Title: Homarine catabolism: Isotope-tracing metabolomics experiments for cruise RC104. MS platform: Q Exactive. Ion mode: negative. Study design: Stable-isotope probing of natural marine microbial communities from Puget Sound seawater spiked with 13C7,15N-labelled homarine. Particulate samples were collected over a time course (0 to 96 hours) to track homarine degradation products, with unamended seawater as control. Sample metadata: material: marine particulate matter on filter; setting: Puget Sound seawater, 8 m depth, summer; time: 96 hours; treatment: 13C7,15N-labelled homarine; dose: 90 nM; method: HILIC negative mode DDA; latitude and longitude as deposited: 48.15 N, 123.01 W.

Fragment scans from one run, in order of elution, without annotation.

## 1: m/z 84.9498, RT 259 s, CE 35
m/e | RA (%)
---: | ---:
68.955 | 5
84.950 | 100

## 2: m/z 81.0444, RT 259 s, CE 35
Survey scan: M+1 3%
m/e | RA (%)
---: | ---:
64.018 | 5
65.013 | 20
81.045 | 100

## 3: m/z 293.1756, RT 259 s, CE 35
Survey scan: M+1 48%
m/e | RA (%)
---: | ---:
69.025 | 2
71.013 | 7
76.913 | 1
79.956 | 3
82.953 | 2
106.856 | 2
112.053 | 1
192.115 | 4
193.159 | 3
204.129 | 2
220.146 | 45
221.154 | 100
235.132 | 2
236.105 | 83
271.768 | 2
293.177 | 24

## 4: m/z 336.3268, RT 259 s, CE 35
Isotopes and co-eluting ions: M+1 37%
m/e | RA (%)
---: | ---:
53.022 | 2
58.029 | 4
63.910 | 2
70.028 | 2
84.950 | 3
108.030 | 2
158.821 | 2
188.992 | 2
312.996 | 2
315.063 | 2
336.327 | 100

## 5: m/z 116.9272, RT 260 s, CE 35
m/e | RA (%)
---: | ---:
99.924 | 19
116.927 | 100

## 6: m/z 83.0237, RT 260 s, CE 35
m/e | RA (%)
---: | ---:
66.958 | 100
83.024 | 45

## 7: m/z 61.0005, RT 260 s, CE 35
m/e | RA (%)
---: | ---:
60.992 | 100

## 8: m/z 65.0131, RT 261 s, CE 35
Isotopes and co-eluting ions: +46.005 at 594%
m/e | RA (%)
---: | ---:
53.251 | 1
65.013 | 100

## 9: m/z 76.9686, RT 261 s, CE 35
m/e | RA (%)
---: | ---:
59.966 | 3
59.984 | 2
76.969 | 100

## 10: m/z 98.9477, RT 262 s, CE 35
m/e | RA (%)
---: | ---:
71.013 | 2
78.027 | 1
82.953 | 2
95.906 | 1
96.976 | 1
98.948 | 100

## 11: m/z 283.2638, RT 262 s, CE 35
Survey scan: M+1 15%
m/e | RA (%)
---: | ---:
283.264 | 100

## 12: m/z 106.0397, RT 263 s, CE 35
m/e | RA (%)
---: | ---:
59.995 | 4
64.018 | 11
65.013 | 14
106.040 | 100

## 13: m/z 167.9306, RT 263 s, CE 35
m/e | RA (%)
---: | ---:
61.987 | 73
78.918 | 1
79.956 | 2
81.952 | 18
81.960 | 3
82.953 | 100
95.933 | 1
153.006 | 2
167.931 | 3

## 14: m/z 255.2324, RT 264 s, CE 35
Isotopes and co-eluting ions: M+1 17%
m/e | RA (%)
---: | ---:
255.089 | 1
255.233 | 100

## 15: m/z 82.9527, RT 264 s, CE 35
m/e | RA (%)
---: | ---:
66.958 | 5
82.953 | 100

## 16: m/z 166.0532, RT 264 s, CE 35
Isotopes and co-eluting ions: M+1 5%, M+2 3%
m/e | RA (%)
---: | ---:
79.956 | 49
80.964 | 4
166.053 | 100

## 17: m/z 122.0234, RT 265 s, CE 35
m/e | RA (%)
---: | ---:
61.175 | 11
66.638 | 10
66.718 | 11
72.542 | 9
72.640 | 12
79.304 | 12
79.314 | 11
93.849 | 11
96.043 | 11
119.704 | 11
122.024 | 100

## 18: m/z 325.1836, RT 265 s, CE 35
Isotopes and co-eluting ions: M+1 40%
m/e | RA (%)
---: | ---:
71.013 | 1
77.998 | 1
79.956 | 2
80.964 | 1
82.916 | 1
88.963 | 1
119.941 | 1
124.006 | 3
127.022 | 1
151.105 | 1
164.902 | 2
167.832 | 1
183.011 | 19
184.019 | 3
194.770 | 1
195.044 | 2
212.108 | 2
220.101 | 3
241.812 | 1
317.054 | 2
325.184 | 100

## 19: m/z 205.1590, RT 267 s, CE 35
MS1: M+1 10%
m/e | RA (%)
---: | ---:
56.995 | 4
59.984 | 1
82.953 | 1
166.053 | 3
189.128 | 1
205.159 | 100

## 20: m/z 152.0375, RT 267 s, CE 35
m/e | RA (%)
---: | ---:
75.967 | 1
79.956 | 48
80.916 | 1
80.964 | 2
86.892 | 1
106.980 | 6
108.044 | 1
109.065 | 1
110.035 | 1
152.038 | 100

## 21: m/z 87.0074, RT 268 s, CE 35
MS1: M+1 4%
m/e | RA (%)
---: | ---:
52.048 | 3
83.915 | 3
87.007 | 100

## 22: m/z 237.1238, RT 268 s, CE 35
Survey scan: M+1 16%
m/e | RA (%)
---: | ---:
87.074 | 1
91.982 | 1
94.979 | 1
102.891 | 1
121.050 | 1
124.952 | 1
138.859 | 1
150.128 | 1
162.943 | 1
193.134 | 7
237.124 | 100

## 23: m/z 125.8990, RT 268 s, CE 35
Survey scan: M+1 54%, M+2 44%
m/e | RA (%)
---: | ---:
56.511 | 3
57.771 | 2
63.644 | 3
63.886 | 3
66.322 | 3
66.324 | 3
68.294 | 2
69.378 | 2
70.701 | 2
72.216 | 3
72.218 | 3
77.446 | 3
80.407 | 3
83.880 | 3
90.803 | 3
105.819 | 2
108.349 | 3
117.618 | 3
125.899 | 100

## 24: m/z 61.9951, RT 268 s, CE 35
m/e | RA (%)
---: | ---:
60.992 | 1
61.987 | 100
61.995 | 42

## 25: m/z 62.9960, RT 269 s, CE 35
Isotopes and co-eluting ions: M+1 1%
m/e | RA (%)
---: | ---:
60.992 | 1
62.996 | 100

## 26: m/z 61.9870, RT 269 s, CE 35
m/e | RA (%)
---: | ---:
60.992 | 1
61.987 | 100
61.995 | 42

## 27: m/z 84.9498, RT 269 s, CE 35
m/e | RA (%)
---: | ---:
68.955 | 5
84.950 | 100

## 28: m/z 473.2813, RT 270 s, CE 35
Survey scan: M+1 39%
m/e | RA (%)
---: | ---:
131.892 | 1
205.159 | 7
226.892 | 1
269.325 | 1
355.780 | 1
457.251 | 4
473.282 | 100

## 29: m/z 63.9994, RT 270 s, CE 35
m/e | RA (%)
---: | ---:
51.836 | 2
53.303 | 2
57.278 | 2
63.999 | 100

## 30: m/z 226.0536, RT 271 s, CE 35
m/e | RA (%)
---: | ---:
57.033 | 100
57.992 | 3
61.987 | 6
63.961 | 4
64.959 | 3
64.969 | 3
92.049 | 12
101.004 | 3
101.089 | 4
141.000 | 31
156.011 | 100
158.070 | 4
179.013 | 4
208.169 | 4
214.761 | 3
226.054 | 64

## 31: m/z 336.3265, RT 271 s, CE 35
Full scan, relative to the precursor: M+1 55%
m/e | RA (%)
---: | ---:
58.029 | 5
63.988 | 2
84.950 | 3
165.965 | 2
336.327 | 100

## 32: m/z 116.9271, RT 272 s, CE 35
m/e | RA (%)
---: | ---:
99.925 | 19
116.927 | 100

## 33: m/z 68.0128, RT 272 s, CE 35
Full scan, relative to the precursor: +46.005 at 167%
m/e | RA (%)
---: | ---:
50.002 | 31
60.608 | 2
68.013 | 100

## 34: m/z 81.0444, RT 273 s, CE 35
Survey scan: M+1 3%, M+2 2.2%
m/e | RA (%)
---: | ---:
64.018 | 6
64.020 | 1
65.013 | 20
81.045 | 100

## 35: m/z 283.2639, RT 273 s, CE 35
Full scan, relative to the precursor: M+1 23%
m/e | RA (%)
---: | ---:
283.264 | 100

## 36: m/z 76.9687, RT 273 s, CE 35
m/e | RA (%)
---: | ---:
59.966 | 3
59.984 | 2
76.969 | 100

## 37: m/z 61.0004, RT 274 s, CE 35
m/e | RA (%)
---: | ---:
60.992 | 100

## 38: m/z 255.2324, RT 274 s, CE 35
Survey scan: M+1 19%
m/e | RA (%)
---: | ---:
255.088 | 1
255.233 | 100

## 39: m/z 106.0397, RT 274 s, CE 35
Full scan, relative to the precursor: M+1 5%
m/e | RA (%)
---: | ---:
58.969 | 1
59.995 | 5
63.952 | 1
64.018 | 10
65.013 | 12
99.083 | 1
106.040 | 100

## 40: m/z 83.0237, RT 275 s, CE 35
m/e | RA (%)
---: | ---:
66.958 | 100
83.024 | 54

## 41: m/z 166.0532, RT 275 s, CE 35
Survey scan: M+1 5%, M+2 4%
m/e | RA (%)
---: | ---:
79.956 | 48
80.964 | 4
166.053 | 100

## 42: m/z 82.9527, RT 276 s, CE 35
m/e | RA (%)
---: | ---:
66.958 | 5
82.953 | 100

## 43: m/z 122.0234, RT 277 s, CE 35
m/e | RA (%)
---: | ---:
61.051 | 14
62.024 | 17
79.029 | 18
81.044 | 21
82.953 | 20
83.030 | 19
113.903 | 18
122.023 | 100

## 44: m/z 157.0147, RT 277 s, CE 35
m/e | RA (%)
---: | ---:
59.013 | 1
63.961 | 1
65.013 | 2
74.992 | 3
77.964 | 1
78.972 | 6
79.956 | 2
79.980 | 5
80.979 | 1
85.028 | 1
85.064 | 2
89.013 | 1
90.970 | 19
92.049 | 14
93.053 | 61
93.959 | 1
94.037 | 1
95.049 | 1
111.080 | 2
113.059 | 2
113.096 | 2
115.029 | 3
116.927 | 4
127.075 | 1
130.040 | 7
134.972 | 3
139.075 | 3
157.015 | 100

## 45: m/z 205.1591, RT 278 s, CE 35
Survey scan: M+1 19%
m/e | RA (%)
---: | ---:
56.995 | 4
59.984 | 1
166.053 | 3
189.127 | 1
205.159 | 100

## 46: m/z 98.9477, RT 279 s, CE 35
m/e | RA (%)
---: | ---:
65.099 | 1
71.013 | 2
82.953 | 1
98.948 | 100

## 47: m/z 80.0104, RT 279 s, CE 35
m/e | RA (%)
---: | ---:
52.262 | 82
61.277 | 86
61.969 | 100
67.010 | 86
70.604 | 99
72.470 | 82

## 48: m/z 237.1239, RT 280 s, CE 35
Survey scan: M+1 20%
m/e | RA (%)
---: | ---:
54.989 | 1
80.964 | 1
94.979 | 1
137.071 | 1
179.106 | 1
193.134 | 6
237.124 | 100

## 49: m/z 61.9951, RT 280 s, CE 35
m/e | RA (%)
---: | ---:
60.992 | 1
61.987 | 100
61.995 | 40

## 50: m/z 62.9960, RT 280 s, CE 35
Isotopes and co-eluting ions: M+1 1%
m/e | RA (%)
---: | ---:
60.992 | 1
62.996 | 100

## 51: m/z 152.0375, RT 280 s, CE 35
m/e | RA (%)
---: | ---:
60.036 | 1
64.015 | 2
64.030 | 1
68.000 | 1
79.956 | 55
80.964 | 2
81.045 | 2
91.946 | 1
106.980 | 6
108.044 | 2
109.064 | 3
122.036 | 2
152.038 | 100
